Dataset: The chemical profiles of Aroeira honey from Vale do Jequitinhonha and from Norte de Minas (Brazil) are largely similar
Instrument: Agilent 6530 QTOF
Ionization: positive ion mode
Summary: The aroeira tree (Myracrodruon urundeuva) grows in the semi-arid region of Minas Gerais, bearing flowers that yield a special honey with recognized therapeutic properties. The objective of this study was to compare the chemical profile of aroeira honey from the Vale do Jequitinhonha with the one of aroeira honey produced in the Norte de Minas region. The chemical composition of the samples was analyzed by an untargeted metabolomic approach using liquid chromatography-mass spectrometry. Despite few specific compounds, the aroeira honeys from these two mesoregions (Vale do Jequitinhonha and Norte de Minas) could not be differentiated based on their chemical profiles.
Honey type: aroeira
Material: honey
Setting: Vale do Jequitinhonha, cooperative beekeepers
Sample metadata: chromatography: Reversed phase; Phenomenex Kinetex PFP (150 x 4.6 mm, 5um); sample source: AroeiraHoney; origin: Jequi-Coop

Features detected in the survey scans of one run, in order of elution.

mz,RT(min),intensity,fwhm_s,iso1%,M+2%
251.166,6.44,1.1e3,4,-,-
114.129,6.44,9.8e2,8,-,-
122.967,6.45,2.0e3,14,-,-
109.943,6.45,1.7e3,3,-,-
111.046,6.45,1.0e3,6,-,-
122.097,6.46,3.9e3,3,-,-
121.029,6.46,3.3e3,5,-,-
315.158,6.46,2.2e3,4,-,-
297.240,6.46,2.2e3,8,-,-
393.297,6.46,1.8e3,8,-,-
255.268,6.46,1.4e3,3,-,-
279.158,6.46,1.3e3,5,-,-
579.291,6.46,1.3e3,3,-,-
133.063,6.46,1.0e3,5,-,-
116.930,6.47,1.1e3,8,-,-
109.102,6.47,9.4e2,6,-,-
194.116,6.48,1.8e3,9,-,-
943.992,6.48,9.7e2,11,-,-
319.130,6.48,9.4e2,7,-,-
136.075,6.49,1.7e3,4,-,-
404.062,6.49,1.4e3,9,-,-
152.983,6.49,1.3e3,13,-,-
119.049,6.49,1.1e3,3,-,-
146.060,6.49,1.0e3,6,-,-
178.122,6.50,2.0e3,11,-,-
652.244,6.50,1.9e3,9,37,-
143.058,6.50,1.8e3,10,-,-
192.104,6.50,1.1e3,3,-,-
153.138,6.50,1.1e3,17,-,-
140.960,6.51,9.4e2,9,-,-
276.055,6.52,2.1e3,16,-,-
412.093,6.52,1.5e3,8,-,-
218.082,6.52,1.4e3,3,-,-
546.149,6.52,1.4e3,8,-,-
554.147,6.52,1.3e3,6,-,-
310.078,6.52,1.2e3,10,-,-
402.063,6.53,3.0e3,6,-,-
127.039,6.53,2.3e3,14,-,-
228.103,6.53,1.2e3,10,-,-
247.116,6.53,1.0e3,9,-,-
418.036,6.54,2.1e3,14,-,-
244.097,6.54,1.5e3,15,-,-
220.097,6.54,1.4e3,11,-,-
353.303,6.54,1.3e3,8,-,-
420.035,6.54,1.2e3,6,-,-
386.086,6.54,1.1e3,11,-,-
274.107,6.54,2.1e3,7,30,-
179.089,6.54,2.0e3,12,-,-
342.203,6.54,1.7e3,3,-,-
150.091,6.54,1.4e3,16,-,-
364.183,6.54,1.1e3,2,-,-
360.167,6.54,1.0e3,4,-,-
232.096,6.55,1.4e3,9,-,-
388.079,6.55,1.3e3,7,-,-
202.087,6.55,9.9e2,8,-,-
250.107,6.56,1.0e3,4,-,-
190.086,6.56,9.8e2,14,-,-
232.134,6.57,2.7e3,5,-,-
232.154,6.57,2.2e3,6,-,-
464.062,6.57,1.5e3,17,-,-
715.200,6.57,1.5e3,9,-,-
333.113,6.57,1.1e3,9,-,-
502.160,6.57,1.1e3,4,-,-
298.127,6.58,1.5e3,7,-,-
293.174,6.58,1.3e3,4,-,-
162.091,6.59,3.4e3,14,-,-
144.080,6.59,2.7e3,12,-,-
709.190,6.59,2.1e3,9,-,-
264.054,6.59,1.9e3,12,-,-
694.221,6.59,1.6e3,9,-,-
331.148,6.59,1.4e3,11,-,-
381.050,6.59,1.2e3,14,-,-
268.120,6.59,1.1e3,6,-,-
204.104,6.59,9.3e2,8,-,-
405.173,6.60,2.6e3,4,-,-
280.119,6.60,2.0e3,5,-,-
731.170,6.60,1.5e3,11,-,-
474.186,6.60,1.4e3,10,-,-
320.112,6.60,1.3e3,4,-,-
677.241,6.60,1.0e3,9,67,94
515.187,6.60,1.9e3,6,55,51
529.149,6.60,1.7e3,4,-,-
196.132,6.60,1.6e3,7,-,-
163.123,6.60,1.5e3,4,-,-
855.274,6.60,1.2e3,5,-,-
204.101,6.60,1.1e3,10,-,-
1104.241,6.60,9.9e2,3,63,-
699.229,6.61,2.6e3,6,41,-
387.161,6.61,1.8e3,5,-,-
752.146,6.61,1.5e3,6,59,-
196.129,6.61,1.1e3,8,-,-
470.165,6.61,1.1e3,4,-,-
321.098,6.61,1.1e3,3,-,-
730.168,6.61,1.0e3,7,-,-
148.076,6.62,3.9e3,5,-,-
520.204,6.62,2.9e3,4,-,-
528.145,6.62,2.3e3,7,-,-
539.160,6.62,1.6e3,5,50,-
701.211,6.62,1.6e3,5,39,-
553.144,6.62,1.6e3,5,-,-
547.138,6.62,1.3e3,5,-,-
544.113,6.62,1.2e3,6,-,-
554.153,6.62,1.2e3,3,-,-
205.037,6.62,1.1e3,7,-,-
266.012,6.62,1.1e3,6,-,-
234.061,6.62,1.1e3,5,-,-
317.981,6.62,1.1e3,3,-,-
569.120,6.62,1.0e3,7,-,-
222.114,6.62,9.9e2,7,-,-
721.217,6.62,9.4e2,3,-,-
332.111,6.63,3.5e3,10,-,-
353.133,6.63,3.3e3,4,34,-
188.069,6.63,3.2e3,5,-,-
385.084,6.63,2.1e3,4,-,-
302.011,6.63,2.0e3,6,-,-
518.212,6.63,2.0e3,4,38,-
250.038,6.63,1.8e3,4,-,-
257.980,6.63,1.7e3,4,-,-
553.150,6.63,1.4e3,6,-,-
167.034,6.63,1.4e3,13,-,-
375.119,6.63,1.3e3,5,-,-
542.182,6.63,1.3e3,3,-,-
499.166,6.63,1.2e3,3,-,-
101.039,6.63,1.2e3,5,-,-
314.101,6.63,1.1e3,7,-,-
734.193,6.63,1.1e3,5,-,-
407.063,6.63,1.0e3,4,-,-
387.085,6.63,9.8e2,2,-,-
112.038,6.63,9.5e2,6,-,-
896.239,6.63,9.4e2,3,-,-
339.106,6.64,2.9e3,6,-,-
255.983,6.64,2.5e3,5,-,-
299.115,6.64,1.8e3,7,-,-
382.059,6.64,1.8e3,12,-,-
391.096,6.64,1.7e3,4,-,-
279.159,6.64,1.6e3,38,-,-
117.057,6.64,1.6e3,10,-,-
230.080,6.64,1.3e3,10,-,-
556.173,6.64,1.2e3,5,-,-
723.187,6.64,1.2e3,4,62,-
292.029,6.64,1.2e3,8,-,-
392.096,6.64,1.1e3,6,-,-
419.316,6.64,1.1e3,10,-,-
578.155,6.64,9.6e2,3,-,-
373.107,6.65,1.2e3,14,-,-
421.064,6.65,9.5e2,4,-,-
365.106,6.65,3.1e3,10,-,-
391.285,6.66,2.8e3,14,-,-
202.094,6.66,2.4e3,4,-,-
454.170,6.66,1.2e3,5,-,-
129.102,6.68,1.0e3,9,-,-
331.147,6.68,9.4e2,10,-,-
260.083,6.68,9.3e2,5,-,-
402.064,6.69,1.2e3,6,-,-
162.129,6.69,1.0e3,4,-,-
401.192,6.70,1.1e3,13,-,-
302.196,6.70,1.3e3,3,-,-
243.120,6.70,1.1e3,4,-,-
178.124,6.70,9.3e2,11,-,-
104.107,6.71,1.0e3,18,-,-
158.996,6.72,1.1e3,4,-,-
116.933,6.72,1.0e3,7,-,-
202.105,6.73,1.8e3,5,-,-
137.965,6.73,1.3e3,8,-,-
366.213,6.73,1.2e3,4,-,-
339.154,6.73,9.2e2,12,-,-
242.100,6.74,3.3e3,4,-,-
141.959,6.74,1.6e3,12,-,-
943.991,6.74,1.4e3,16,-,-
143.058,6.74,1.2e3,3,-,-
152.982,6.74,1.1e3,8,-,-
184.097,6.75,1.3e3,6,-,-
167.092,6.75,1.3e3,5,-,-
265.025,6.75,1.3e3,20,-,-
112.956,6.76,1.9e3,45,-,-
393.203,6.76,2.4e3,4,-,-
349.179,6.76,9.8e2,7,-,-
428.190,6.76,9.4e2,5,-,-
313.177,6.77,9.3e2,8,-,-
339.108,6.78,9.8e2,3,-,-
446.202,6.79,3.8e3,6,26,-
273.185,6.79,1.2e3,13,-,-
162.091,6.79,1.2e3,8,-,-
297.241,6.80,1.9e3,16,-,-
162.131,6.80,1.3e3,9,-,-
325.271,6.81,9.4e2,13,-,-
105.034,6.81,9.5e2,8,-,-
419.313,6.81,9.4e2,14,-,-
140.957,6.82,1.4e3,16,-,-
409.159,6.83,9.9e2,4,-,-
274.118,6.84,2.5e3,4,-,-
156.077,6.84,2.3e3,5,-,-
315.158,6.84,1.6e3,9,-,-
258.124,6.84,1.4e3,3,-,-
256.111,6.84,1.3e3,4,-,-
342.110,6.84,1.3e3,4,-,-
157.080,6.84,1.0e3,3,-,-
441.302,6.84,9.6e2,7,-,-
125.024,6.84,9.5e2,3,-,-
230.129,6.85,2.6e3,3,23,-
